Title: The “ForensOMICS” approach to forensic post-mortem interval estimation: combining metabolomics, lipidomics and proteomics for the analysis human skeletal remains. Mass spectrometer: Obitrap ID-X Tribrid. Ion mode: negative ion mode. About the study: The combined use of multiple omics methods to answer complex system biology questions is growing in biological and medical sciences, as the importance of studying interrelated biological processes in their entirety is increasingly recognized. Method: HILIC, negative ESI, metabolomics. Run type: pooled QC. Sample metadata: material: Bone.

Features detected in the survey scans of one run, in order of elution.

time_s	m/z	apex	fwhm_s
119	415.090	4.9e4	4
120	653.443	2.6e5	5
120	397.198	2.4e5	12
120	363.252	2.2e5	15
120	421.028	2.1e5	6
120	439.352	2.1e5	5
120	507.029	2.0e5	15
120	387.285	1.6e5	5
120	637.447	1.5e5	5
120	373.201	1.4e5	10
120	543.319	1.1e5	6
120	759.596	1.1e5	8
120	393.299	9.7e4	13
120	810.532	8.8e4	9
120	633.417	8.6e4	5
120	587.345	8.5e4	6
120	542.421	7.4e4	9
120	799.524	5.8e4	5
120	717.550	5.7e4	9
120	865.480	5.7e4	8
120	359.242	5.7e4	9
120	416.271	5.0e4	4
120	523.059	4.9e4	10
120	717.452	4.9e4	4
120	703.471	2.0e5	6
120	522.081	2.0e5	7
120	661.446	1.9e5	6
120	675.426	1.4e5	5
120	428.300	1.3e5	8
120	624.482	1.2e5	8
120	539.091	1.2e5	5
120	452.276	1.1e5	5
120	397.167	1.1e5	12
120	754.449	1.1e5	6
120	671.473	9.8e4	7
120	708.443	8.4e4	5
120	850.495	8.2e4	9
120	659.430	6.3e4	7
120	631.371	5.9e4	7
120	702.460	5.5e4	5
120	655.400	5.3e4	4
120	471.265	5.3e4	4
121	523.079	1.4e5	6
121	603.464	1.3e5	8
121	743.601	1.1e5	12
121	785.550	8.2e4	6
121	398.214	7.4e4	5
121	417.208	7.4e4	6
121	371.195	7.3e4	5
121	729.433	4.8e4	8
121	480.995	4.7e4	11
122	415.268	2.3e5	8
122	685.460	1.2e5	7
122	498.287	9.9e4	8
122	659.486	7.5e4	12
122	482.293	6.9e4	13
122	661.503	6.2e4	6
122	879.296	5.5e4	4
122	687.476	2.6e5	6
122	509.099	2.0e5	5
122	445.083	1.8e5	7
122	651.459	1.4e5	6
122	582.443	1.3e5	12
122	485.188	1.1e5	5
122	412.305	1.0e5	10
122	755.460	9.9e4	8
122	585.341	9.7e4	5
122	957.727	8.1e4	6
122	558.410	7.9e4	6
122	955.712	7.7e4	5
122	704.475	7.5e4	6
122	423.159	7.1e4	6
122	662.449	7.0e4	6
122	362.235	6.2e4	5
122	939.719	6.0e4	5
122	491.264	5.7e4	5
123	497.026	2.5e5	9
123	629.516	2.3e5	12
123	395.315	1.0e5	12
123	487.185	7.3e4	3
123	585.471	6.5e4	11
123	1009.721	6.5e4	5
123	602.087	6.5e4	6
123	525.377	6.4e4	5
123	480.276	6.3e4	10
123	395.151	6.0e4	13
123	374.268	4.9e4	7
123	823.452	4.8e4	6
123	662.504	4.6e4	5
123	355.284	2.1e5	13
123	581.047	2.0e5	7
123	541.420	1.2e5	8
123	463.093	1.1e5	5
123	569.476	9.1e4	10
123	478.292	6.8e4	6
123	701.554	6.5e4	19
123	537.270	6.1e4	6
123	413.252	5.4e4	12
123	796.444	4.8e4	4
124	353.214	2.3e5	12
124	596.999	2.0e5	6
124	606.443	1.9e5	26
124	465.054	1.6e5	5
124	771.531	1.4e5	5
124	941.736	1.2e5	7
124	469.351	1.2e5	8
124	601.479	8.2e4	6
124	455.335	7.6e4	18
124	796.517	7.5e4	5
124	797.512	7.5e4	6
124	697.451	7.1e4	5
124	445.293	6.0e4	12
124	587.180	5.8e4	8
124	1102.752	5.7e4	4
124	719.445	5.4e4	5
124	365.144	4.9e4	4
124	451.206	2.3e5	12
124	469.282	1.7e5	6
124	845.511	1.4e5	6
124	384.222	1.4e5	10
124	429.299	1.2e5	10
124	513.308	1.1e5	4
124	641.475	1.1e5	10
124	675.442	6.8e4	9
124	1088.737	6.0e4	4
124	524.998	5.6e4	3
124	511.097	5.5e4	4
124	483.271	5.5e4	3
124	385.310	5.5e4	10
124	585.006	5.1e4	16
124	669.530	4.7e4	5
125	869.269	1.2e5	7
125	1082.780	1.1e5	2
125	447.309	1.0e5	9
125	439.268	6.3e4	11
125	468.367	5.9e4	13
125	441.189	5.1e4	11
125	665.514	4.7e4	2
126	647.522	1.5e5	9
126	643.531	7.9e4	8
126	673.578	7.8e4	9
126	503.285	7.7e4	5
126	397.234	6.6e4	8
126	557.333	6.5e4	3
126	358.220	5.8e4	9
126	511.204	5.4e4	5
126	356.287	5.2e4	15
126	700.548	5.0e4	3
126	417.299	4.7e4	11
126	571.492	2.4e5	6
126	705.466	2.3e5	6
126	400.185	1.6e5	8
126	362.253	1.3e5	5
126	625.518	1.2e5	6
126	433.278	1.1e5	6
126	747.621	1.1e5	11
126	519.193	1.0e5	15
126	379.241	9.8e4	6
126	783.520	9.6e4	8
126	364.284	9.0e4	8
126	529.372	9.0e4	8
126	734.515	8.1e4	5
126	509.286	8.0e4	6
126	410.289	7.9e4	6
126	846.513	7.5e4	6
126	652.508	7.4e4	4
126	579.008	7.1e4	3
126	506.287	6.5e4	4
126	634.536	5.9e4	8
126	353.287	5.7e4	11
126	744.472	5.1e4	2
126	413.325	5.0e4	12
126	1034.779	4.9e4	4
126	1005.722	4.8e4	5
127	417.284	2.0e5	6
127	657.528	1.8e5	10
127	683.474	1.4e5	6
127	568.435	1.3e5	5
127	763.435	1.2e5	7
127	553.125	1.2e5	6
127	825.466	1.2e5	8
127	679.463	1.1e5	6
127	1066.993	9.3e4	6
127	406.257	7.6e4	6
127	379.303	7.4e4	6
127	1054.752	6.8e4	6
127	389.196	6.5e4	5
127	427.199	6.2e4	13
127	452.222	6.1e4	4
127	368.278	6.0e4	3
127	667.568	4.7e4	4
127	1011.738	2.4e5	6
127	384.235	2.3e5	6
127	959.726	1.3e5	5
127	556.347	1.1e5	10
127	359.213	1.1e5	6
127	419.205	1.0e5	4
127	642.004	1.0e5	5
127	671.544	9.6e4	4
127	449.041	8.6e4	11
